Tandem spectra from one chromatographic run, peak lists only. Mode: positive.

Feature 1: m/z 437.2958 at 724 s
85.070 ... 0.36
103.038 ... 0.51
158.971 ... 0.42
167.032 ... 0.45
214.215 ... 0.37
226.943 ... 0.47
235.788 ... 0.44
252.875 ... 0.37
371.161 ... 0.44
373.981 ... 0.37
375.264 ... 0.38
397.218 ... 0.38
399.251 ... 0.48
434.289 ... 0.81
435.166 ... 0.48
435.220 ... 1.00
435.264 ... 0.41
435.301 ... 0.80

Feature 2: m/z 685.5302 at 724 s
150.130 ... 0.05
158.964 ... 0.08
161.118 ... 0.05
167.122 ... 0.05
175.118 ... 0.05
216.922 ... 0.06
226.952 ... 0.15
255.190 ... 0.06
341.014 ... 0.09
361.223 ... 0.06
429.086 ... 0.06
430.905 ... 0.10
495.602 ... 0.05
526.409 ... 0.04
613.294 ... 0.05
615.854 ... 0.05
641.500 ... 0.05
683.431 ... 1.00

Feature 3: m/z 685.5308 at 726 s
158.019 ... 0.06
158.965 ... 0.13
173.076 ... 0.09
226.954 ... 0.16
257.066 ... 0.06
265.965 ... 0.12
283.260 ... 0.08
341.014 ... 0.06
352.158 ... 0.06
362.927 ... 0.07
431.104 ... 0.08
433.197 ... 0.06
486.913 ... 0.08
613.530 ... 0.06
614.342 ... 0.08
618.642 ... 0.06
682.428 ... 0.09
683.433 ... 1.00

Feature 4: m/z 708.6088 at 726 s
163.140 ... 0.13
226.953 ... 0.26
265.958 ... 0.15
289.109 ... 0.13
336.943 ... 0.13
371.163 ... 0.13
439.201 ... 0.26
469.929 ... 0.17
495.263 ... 1.00
496.270 ... 0.51
496.317 ... 0.13
497.274 ... 0.13
551.324 ... 0.65
552.331 ... 0.34
607.395 ... 0.52
663.451 ... 1.00
664.452 ... 0.58
705.408 ... 0.13

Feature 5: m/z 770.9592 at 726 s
108.080 ... 0.17
150.125 ... 0.10
156.995 ... 0.10
158.962 ... 0.23
226.742 ... 0.09
226.952 ... 1.00
228.955 ... 0.10
362.930 ... 0.43
402.418 ... 0.11
430.912 ... 0.59
431.905 ... 0.09
497.300 ... 0.13
498.903 ... 0.77
566.888 ... 0.12
634.870 ... 0.22
702.865 ... 0.14
766.620 ... 0.09
769.435 ... 0.10

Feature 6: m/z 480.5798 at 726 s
149.020 ... 0.24
175.951 ... 0.29
231.238 ... 0.26
247.201 ... 0.29
256.264 ... 0.80
284.295 ... 0.52
285.301 ... 0.46
300.324 ... 0.27
344.935 ... 0.24
376.251 ... 0.29
397.170 ... 0.24
413.232 ... 0.25
433.338 ... 0.26
437.247 ... 0.31
441.296 ... 1.00
442.374 ... 0.24
464.509 ... 0.24
478.303 ... 0.40

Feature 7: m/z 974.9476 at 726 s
158.962 ... 0.15
226.950 ... 1.00
294.678 ... 0.11
294.939 ... 0.23
309.135 ... 0.14
315.105 ... 0.17
316.111 ... 0.11
359.866 ... 0.11
362.929 ... 0.33
430.911 ... 0.23
494.561 ... 0.53
498.894 ... 0.17
566.890 ... 0.16
634.880 ... 0.17
702.864 ... 0.21
770.851 ... 0.13
838.839 ... 0.19
906.818 ... 0.12

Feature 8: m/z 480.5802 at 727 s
200.150 ... 0.33
217.105 ... 0.32
228.229 ... 0.79
256.263 ... 0.91
257.264 ... 0.44
274.264 ... 0.21
284.290 ... 0.44
298.300 ... 0.24
395.320 ... 0.24
411.220 ... 0.37
415.270 ... 0.26
441.298 ... 1.00
442.302 ... 0.69
448.253 ... 0.27
462.825 ... 0.28
477.296 ... 0.26
477.454 ... 0.26
478.227 ... 0.27

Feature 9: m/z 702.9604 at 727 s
158.965 ... 0.25
226.950 ... 1.00
265.962 ... 0.11
294.935 ... 0.09
362.925 ... 0.31
430.914 ... 0.62
431.916 ... 0.24
439.205 ... 0.16
495.263 ... 0.51
498.902 ... 0.21
551.325 ... 0.32
566.888 ... 0.16
569.321 ... 0.09
634.879 ... 0.12
637.403 ... 0.09
663.450 ... 0.54
685.435 ... 0.13
701.410 ... 0.23

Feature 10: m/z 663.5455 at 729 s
158.964 ... 0.10
226.952 ... 0.11
252.883 ... 0.08
320.909 ... 0.08
362.922 ... 0.09
363.172 ... 0.06
383.142 ... 0.20
384.153 ... 0.06
430.913 ... 0.10
439.201 ... 0.41
440.206 ... 0.23
441.206 ... 0.08
495.263 ... 1.00
496.268 ... 0.10
551.325 ... 0.14
607.390 ... 0.29
608.387 ... 0.07
609.394 ... 0.08

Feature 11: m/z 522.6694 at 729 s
181.949 ... 0.19
210.128 ... 0.19
216.924 ... 0.19
256.262 ... 0.20
270.313 ... 0.40
278.287 ... 0.21
284.296 ... 0.22
316.196 ... 0.20
330.853 ... 0.23
340.177 ... 0.21
388.948 ... 0.19
480.512 ... 1.00
481.519 ... 0.49
482.891 ... 0.22
492.890 ... 0.21
519.814 ... 0.21
520.304 ... 0.29
520.576 ... 0.48

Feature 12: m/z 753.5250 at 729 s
94.066 ... 0.20
226.954 ... 0.16
265.959 ... 0.09
294.932 ... 0.07
362.926 ... 0.10
419.756 ... 0.07
430.908 ... 0.07
663.443 ... 0.07
685.433 ... 1.00
686.439 ... 0.32
687.440 ... 0.09
694.345 ... 0.07
709.378 ... 0.16
710.382 ... 0.10
711.378 ... 0.11
712.388 ... 0.07
751.491 ... 0.09
751.531 ... 0.08

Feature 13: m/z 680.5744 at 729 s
362.919 ... 0.06
383.141 ... 0.05
439.203 ... 0.23
440.204 ... 0.08
495.265 ... 0.97
496.269 ... 0.40
551.328 ... 0.43
552.335 ... 0.13
553.326 ... 0.05
607.394 ... 0.11
613.342 ... 0.05
663.452 ... 1.00
664.456 ... 0.39
665.459 ... 0.10
666.459 ... 0.06
677.482 ... 0.04
678.407 ... 0.05
678.482 ... 0.05

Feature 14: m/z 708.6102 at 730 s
383.139 ... 0.05
439.204 ... 0.24
440.207 ... 0.05
495.267 ... 1.00
496.270 ... 0.37
497.271 ... 0.04
551.329 ... 0.49
552.332 ... 0.16
553.336 ... 0.04
607.390 ... 0.16
608.393 ... 0.06
663.454 ... 0.84
664.458 ... 0.35
665.458 ... 0.09

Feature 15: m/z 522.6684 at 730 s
199.000 ... 0.15
254.073 ... 0.14
270.282 ... 0.25
271.313 ... 0.19
275.119 ... 0.14
284.305 ... 0.14
315.171 ... 0.16
387.185 ... 0.15
439.145 ... 0.14
455.271 ... 0.15
480.514 ... 1.00
481.518 ... 0.41
486.804 ... 0.20
489.301 ... 0.14
519.529 ... 0.18
520.291 ... 0.17
520.565 ... 0.15
522.676 ... 0.16

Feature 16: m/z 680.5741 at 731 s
256.964 ... 0.06
327.083 ... 0.05
383.142 ... 0.12
439.202 ... 0.25
440.209 ... 0.12
441.224 ... 0.05
495.266 ... 0.81
496.271 ... 0.26
497.268 ... 0.07
551.330 ... 0.36
552.330 ... 0.06
607.390 ... 0.12
608.395 ... 0.05
663.454 ... 1.00
664.457 ... 0.66
665.456 ... 0.10
666.469 ... 0.05
677.478 ... 0.05

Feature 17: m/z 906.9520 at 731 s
158.964 ... 0.21
226.953 ... 1.00
227.956 ... 0.11
241.169 ... 0.11
243.089 ... 0.09
245.100 ... 0.27
294.938 ... 0.11
362.928 ... 0.17
430.916 ... 0.12
494.573 ... 0.10
498.898 ... 0.18
566.888 ... 0.12
566.985 ... 0.11
634.875 ... 0.14
702.861 ... 0.19
770.853 ... 0.19
903.563 ... 0.18
904.557 ... 0.12

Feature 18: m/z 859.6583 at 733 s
129.986 ... 0.54
194.164 ... 0.25
199.130 ... 0.25
201.074 ... 0.47
202.077 ... 0.31
226.956 ... 1.00
256.961 ... 0.25
265.970 ... 0.25
320.869 ... 0.26
362.924 ... 0.64
400.911 ... 0.31
401.955 ... 0.29
469.925 ... 0.30
481.513 ... 0.25
507.286 ... 0.25
609.932 ... 0.32
719.859 ... 0.35
857.459 ... 0.29

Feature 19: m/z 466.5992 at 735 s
139.073 ... 0.20
163.148 ... 0.16
189.011 ... 0.15
209.229 ... 0.14
226.956 ... 0.33
265.965 ... 0.52
272.310 ... 0.16
307.300 ... 0.14
383.173 ... 0.13
434.445 ... 0.15
435.250 ... 0.16
450.466 ... 1.00
463.333 ... 0.15
463.777 ... 0.64
464.252 ... 0.17
464.296 ... 0.25
464.496 ... 0.14
464.764 ... 0.17

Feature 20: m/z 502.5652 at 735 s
138.933 ... 0.21
158.961 ... 0.21
226.953 ... 0.55
227.954 ... 0.17
263.161 ... 0.19
317.188 ... 0.22
320.136 ... 0.23
323.184 ... 0.19
333.122 ... 0.18
335.283 ... 0.26
433.740 ... 0.22
436.966 ... 0.24
437.236 ... 0.69
441.291 ... 0.19
499.321 ... 0.21
500.327 ... 0.18
500.518 ... 1.00
500.803 ... 0.25

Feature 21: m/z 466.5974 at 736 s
149.017 ... 0.25
182.919 ... 0.20
200.099 ... 0.21
226.950 ... 0.27
240.273 ... 0.21
265.965 ... 0.47
301.121 ... 0.21
307.164 ... 0.25
366.373 ... 0.19
433.438 ... 0.51
434.470 ... 0.25
450.466 ... 1.00
451.477 ... 0.57
463.278 ... 0.54
463.774 ... 0.88
464.303 ... 0.45
464.516 ... 0.34
464.786 ... 0.20

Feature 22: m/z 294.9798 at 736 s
90.972 ... 0.06
90.995 ... 0.08
124.115 ... 0.08
142.119 ... 0.08
142.999 ... 0.07
149.022 ... 0.08
158.964 ... 1.00
159.965 ... 0.14
160.134 ... 0.36
161.139 ... 0.08
162.140 ... 0.06
196.111 ... 0.08
226.953 ... 0.60
227.951 ... 0.09
247.968 ... 0.08
275.218 ... 0.09
293.150 ... 0.10
293.243 ... 0.22

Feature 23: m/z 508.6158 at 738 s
129.990 ... 0.56
130.990 ... 0.38
242.283 ... 0.53
256.267 ... 0.97
270.316 ... 0.45
284.297 ... 1.00
315.118 ... 0.39
437.235 ... 0.57
438.238 ... 0.56
441.294 ... 0.63
442.292 ... 0.34
454.846 ... 0.34
466.496 ... 0.45
469.209 ... 0.42
480.519 ... 0.68
482.523 ... 0.34
506.519 ... 0.47
506.560 ... 0.56

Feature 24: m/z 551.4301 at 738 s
171.058 ... 0.18
187.058 ... 0.15
193.124 ... 0.16
195.095 ... 0.14
216.110 ... 0.13
226.956 ... 0.14
254.295 ... 0.17
265.961 ... 0.26
277.948 ... 0.16
334.683 ... 0.14
388.172 ... 0.17
478.719 ... 0.14
479.268 ... 0.20
481.259 ... 0.67
482.267 ... 0.47
508.541 ... 1.00
509.550 ... 0.30
549.358 ... 0.18

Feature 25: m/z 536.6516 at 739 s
129.986 ... 0.33
158.988 ... 0.34
197.974 ... 0.35
226.949 ... 0.77
265.280 ... 0.39
265.963 ... 1.00
284.296 ... 0.32
297.074 ... 0.35
299.059 ... 0.68
330.998 ... 0.33
338.385 ... 0.39
401.150 ... 0.38
401.948 ... 0.68
458.936 ... 0.46
469.434 ... 0.35
492.548 ... 0.49
493.564 ... 0.36
534.563 ... 0.56

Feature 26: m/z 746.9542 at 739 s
122.093 ... 0.54
123.082 ... 0.59
158.962 ... 0.61
185.137 ... 0.67
203.066 ... 0.51
239.155 ... 0.53
302.003 ... 0.63
325.072 ... 0.69
362.925 ... 0.51
406.958 ... 0.51
430.917 ... 0.58
447.298 ... 0.57
472.911 ... 0.54
709.401 ... 0.82
710.389 ... 0.71
710.441 ... 0.66
744.724 ... 0.55
744.810 ... 1.00

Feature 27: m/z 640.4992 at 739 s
122.100 ... 0.67
217.102 ... 0.31
226.952 ... 0.68
230.984 ... 0.30
261.137 ... 0.36
265.965 ... 0.31
289.140 ... 0.30
333.159 ... 0.33
371.135 ... 0.32
379.925 ... 0.32
447.938 ... 0.32
507.071 ... 0.36
523.309 ... 0.31
569.308 ... 1.00
572.343 ... 0.30
637.549 ... 0.32
638.351 ... 0.43
638.677 ... 0.39

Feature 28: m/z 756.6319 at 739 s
150.132 ... 0.35
158.964 ... 1.00
209.042 ... 0.31
226.952 ... 0.63
265.961 ... 0.37
281.202 ... 0.32
311.262 ... 0.28
362.700 ... 0.36
440.952 ... 0.36
495.576 ... 0.29
498.922 ... 0.33
500.390 ... 0.32
581.396 ... 0.33
685.417 ... 0.32
686.449 ... 0.29
690.862 ... 0.30
712.383 ... 0.42
754.560 ... 0.35

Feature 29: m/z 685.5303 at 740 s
129.990 ... 0.04
150.122 ... 0.04
226.949 ... 0.11
248.235 ... 0.05
254.063 ... 0.04
265.961 ... 0.06
266.964 ... 0.04
311.940 ... 0.04
430.915 ... 0.06
445.318 ... 0.05
487.419 ... 0.05
566.892 ... 0.04
597.314 ... 0.06
614.355 ... 0.05
620.441 ... 0.04
681.557 ... 0.05
683.436 ... 1.00
683.507 ... 0.07

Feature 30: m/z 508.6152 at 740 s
256.264 ... 1.00
268.303 ... 0.37
303.166 ... 0.26
382.200 ... 0.28
405.258 ... 0.26
408.421 ... 0.27
421.224 ... 0.36
435.201 ... 0.28
435.234 ... 0.28
437.227 ... 0.70
438.244 ... 0.56
439.248 ... 0.36
441.293 ... 0.26
441.768 ... 0.27
466.499 ... 0.37
468.507 ... 0.29
505.334 ... 0.57
506.531 ... 0.29

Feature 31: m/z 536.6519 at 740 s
129.991 ... 0.43
197.831 ... 0.43
197.973 ... 0.57
226.953 ... 0.68
242.289 ... 0.42
257.105 ... 0.47
265.962 ... 0.64
268.303 ... 0.42
281.055 ... 1.00
284.294 ... 0.42
300.066 ... 0.49
328.995 ... 0.45
352.349 ... 0.46
391.236 ... 0.48
492.551 ... 0.43
514.854 ... 0.47
534.326 ... 0.64
534.576 ... 0.47

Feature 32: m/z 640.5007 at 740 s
122.100 ... 0.30
135.004 ... 0.38
158.084 ... 0.38
158.965 ... 0.55
184.111 ... 0.34
200.953 ... 0.40
226.950 ... 1.00
258.139 ... 0.32
263.174 ... 0.36
265.963 ... 0.30
298.295 ... 0.34
507.448 ... 0.30
553.318 ... 0.29
569.311 ... 0.31
570.324 ... 0.45
571.334 ... 0.32
637.374 ... 0.43
638.674 ... 0.45

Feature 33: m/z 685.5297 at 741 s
111.048 ... 0.05
172.140 ... 0.05
197.972 ... 0.05
226.951 ... 0.09
242.921 ... 0.05
260.794 ... 0.05
265.967 ... 0.11
294.949 ... 0.07
325.066 ... 0.05
362.927 ... 0.07
401.944 ... 0.05
430.917 ... 0.11
611.419 ... 0.06
620.085 ... 0.05
620.429 ... 0.06
641.390 ... 0.05
681.116 ... 0.05
683.434 ... 1.00

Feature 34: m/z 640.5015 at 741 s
107.970 ... 0.35
122.097 ... 0.35
127.039 ... 0.42
129.050 ... 0.33
129.988 ... 0.68
133.982 ... 0.35
226.949 ... 0.75
265.961 ... 0.34
301.229 ... 0.39
401.960 ... 0.36
436.955 ... 0.33
461.043 ... 0.38
507.141 ... 0.34
537.586 ... 0.34
554.316 ... 0.43
569.316 ... 1.00
570.307 ... 0.33
638.722 ... 0.36

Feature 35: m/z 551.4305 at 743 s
158.964 ... 0.26
226.954 ... 0.37
228.225 ... 0.30
252.223 ... 0.26
256.267 ... 0.43
259.119 ... 0.28
265.951 ... 0.30
281.937 ... 0.29
298.340 ... 0.27
324.352 ... 0.30
325.323 ... 0.29
349.189 ... 0.31
375.225 ... 0.32
481.264 ... 1.00
508.550 ... 0.43
509.546 ... 0.94
548.530 ... 0.39
548.588 ... 0.39

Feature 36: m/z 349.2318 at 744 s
166.120 ... 0.47
205.042 ... 0.46
216.915 ... 0.47
219.950 ... 0.52
292.169 ... 0.53
304.029 ... 0.46
305.155 ... 0.57
312.231 ... 0.53
315.697 ... 0.63
347.128 ... 1.00
347.177 ... 0.35

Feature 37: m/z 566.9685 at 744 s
90.975 ... 0.15
91.003 ... 0.12
158.965 ... 0.46
226.951 ... 0.82
265.962 ... 0.12
268.302 ... 0.13
294.940 ... 0.48
330.842 ... 0.11
362.929 ... 1.00
363.926 ... 0.10
364.928 ... 0.11
430.912 ... 0.72
431.914 ... 0.13
498.898 ... 0.17
520.572 ... 0.11
522.554 ... 0.15
523.562 ... 0.16
565.338 ... 0.22

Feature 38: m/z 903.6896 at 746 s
158.962 ... 0.23
226.951 ... 1.00
226.986 ... 0.12
227.952 ... 0.11
265.963 ... 0.17
279.913 ... 0.12
294.939 ... 0.24
362.923 ... 0.22
430.917 ... 0.46
441.308 ... 0.11
498.907 ... 0.14
566.885 ... 0.16
606.286 ... 0.17
620.551 ... 0.11
634.875 ... 0.56
702.865 ... 0.26
770.847 ... 0.13
838.828 ... 0.11

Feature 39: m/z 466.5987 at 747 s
129.988 ... 0.28
214.216 ... 0.37
226.953 ... 0.34
228.229 ... 0.36
242.283 ... 1.00
265.962 ... 0.47
270.318 ... 0.33
297.007 ... 0.20
401.211 ... 0.22
427.284 ... 0.23
430.928 ... 0.22
441.150 ... 0.22
449.309 ... 0.22
463.286 ... 0.51
463.777 ... 0.45
464.271 ... 0.26
464.309 ... 0.75
464.399 ... 0.27

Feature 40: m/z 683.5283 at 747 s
150.125 ... 0.35
158.964 ... 0.36
186.088 ... 0.36
189.086 ... 0.45
226.952 ... 0.72
265.963 ... 0.47
401.945 ... 0.57
440.937 ... 0.39
442.296 ... 0.37
487.222 ... 0.39
495.257 ... 0.50
556.376 ... 0.40
597.437 ... 0.37
613.337 ... 1.00
639.497 ... 0.57
663.462 ... 0.55
681.376 ... 0.57
681.527 ... 0.39

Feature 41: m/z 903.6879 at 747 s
133.071 ... 0.10
158.966 ... 0.18
226.953 ... 1.00
227.958 ... 0.14
268.962 ... 0.16
316.041 ... 0.08
362.928 ... 0.37
430.917 ... 0.13
467.540 ... 0.10
468.573 ... 0.09
498.911 ... 0.17
521.318 ... 0.09
566.882 ... 0.13
634.875 ... 0.15
702.861 ... 0.26
770.850 ... 0.36
835.527 ... 0.08
838.834 ... 0.12

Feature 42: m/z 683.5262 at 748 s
111.040 ... 0.30
134.997 ... 0.39
193.083 ... 0.29
209.040 ... 0.28
217.129 ... 0.27
226.948 ... 1.00
265.958 ... 0.36
275.123 ... 0.35
390.100 ... 0.34
391.201 ... 0.40
435.463 ... 0.29
450.875 ... 0.28
490.306 ... 0.29
520.575 ... 0.32
613.345 ... 0.35
646.536 ... 0.29
680.416 ... 0.36
680.611 ... 0.32

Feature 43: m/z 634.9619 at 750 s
129.986 ... 0.07
133.087 ... 0.07
142.061 ... 0.08
158.965 ... 0.69
159.966 ... 0.11
173.078 ... 0.09
186.104 ... 0.07
226.951 ... 1.00
265.967 ... 0.07
292.963 ... 0.07
294.942 ... 0.15
362.925 ... 0.91
380.215 ... 0.07
430.914 ... 0.35
465.008 ... 0.07
498.901 ... 0.16
569.315 ... 0.10
633.424 ... 0.10

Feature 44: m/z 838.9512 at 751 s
121.002 ... 0.04
158.984 ... 0.20
226.983 ... 1.00
294.981 ... 0.08
362.976 ... 0.14
430.969 ... 0.28
431.973 ... 0.10
498.973 ... 0.11
566.967 ... 0.33
567.971 ... 0.08
568.970 ... 0.06
634.966 ... 0.07
635.945 ... 0.06
701.484 ... 0.04
702.957 ... 0.17
703.957 ... 0.05
770.945 ... 0.11
838.954 ... 0.08

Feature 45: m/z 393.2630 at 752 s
121.002 ... 0.07
158.991 ... 0.05
189.120 ... 0.08
226.977 ... 0.04
248.084 ... 0.05
256.993 ... 0.04
257.111 ... 0.04
264.727 ... 0.04
265.999 ... 0.04
323.161 ... 0.05
325.107 ... 0.04
391.199 ... 0.04
391.250 ... 0.04
391.282 ... 0.08
393.262 ... 1.00

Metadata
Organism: Cyanobacteria
MS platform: maXis
Preparation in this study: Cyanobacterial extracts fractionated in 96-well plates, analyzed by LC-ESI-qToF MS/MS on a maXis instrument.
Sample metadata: method: LC-ESI-qToF MS/MS, maXis
Data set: Cyanobacteria
Repository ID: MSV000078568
